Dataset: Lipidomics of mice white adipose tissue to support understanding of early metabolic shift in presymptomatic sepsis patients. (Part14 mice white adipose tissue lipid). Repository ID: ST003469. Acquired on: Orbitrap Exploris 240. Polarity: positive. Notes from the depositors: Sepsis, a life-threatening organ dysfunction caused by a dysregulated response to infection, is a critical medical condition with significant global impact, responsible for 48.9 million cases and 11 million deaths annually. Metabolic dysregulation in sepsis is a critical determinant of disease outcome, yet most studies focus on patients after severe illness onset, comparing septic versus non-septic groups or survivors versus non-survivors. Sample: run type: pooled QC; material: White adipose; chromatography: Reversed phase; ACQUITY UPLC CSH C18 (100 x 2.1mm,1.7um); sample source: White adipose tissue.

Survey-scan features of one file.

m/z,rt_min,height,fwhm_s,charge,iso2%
223.064,3.58,7.5e6,4,-,-
532.391,3.69,3.5e7,4,1,7
459.302,3.69,9.8e6,3,1,-
476.329,3.69,9.8e6,3,1,-
540.426,3.72,9.7e6,4,1,-
723.142,3.74,1.9e7,6,-,-
703.149,3.74,1.3e7,5,-,-
704.147,3.74,9.9e6,5,-,-
703.110,3.74,8.6e6,5,1,-
224.063,3.74,7.2e6,3,-,-
702.214,3.75,4.3e9,5,1,51
445.120,3.75,8.3e7,5,1,23
667.177,3.75,7.4e7,5,1,49
371.101,3.75,6.6e7,5,1,19
685.187,3.75,5.1e7,5,1,45
223.064,3.75,4.0e7,5,-,-
315.093,3.75,2.8e7,5,1,15
355.070,3.75,2.6e7,5,-,-
429.089,3.75,2.3e7,5,1,31
707.169,3.75,1.9e7,5,1,52
299.062,3.75,1.7e7,5,1,-
359.028,3.75,1.4e7,5,1,-
463.131,3.75,1.4e7,5,1,23
356.070,3.75,1.0e7,5,-,-
225.043,3.75,9.2e6,5,-,-
689.186,3.75,7.2e6,5,-,-
202.078,3.76,6.0e7,5,1,-
297.082,3.76,2.1e7,5,1,13
745.263,3.76,1.4e7,7,1,29
203.086,3.76,1.3e7,5,-,-
730.245,3.77,1.8e8,3,1,51
725.142,3.77,1.0e7,6,1,-
716.228,3.77,9.9e6,5,-,-
758.276,3.78,3.3e7,6,1,49
593.158,3.78,3.3e7,5,1,44
744.262,3.78,1.7e7,7,-,-
724.143,3.78,1.1e7,7,-,-
628.195,3.80,2.4e7,7,1,41
521.117,3.80,7.2e6,4,1,33
381.336,3.84,7.7e6,3,1,-
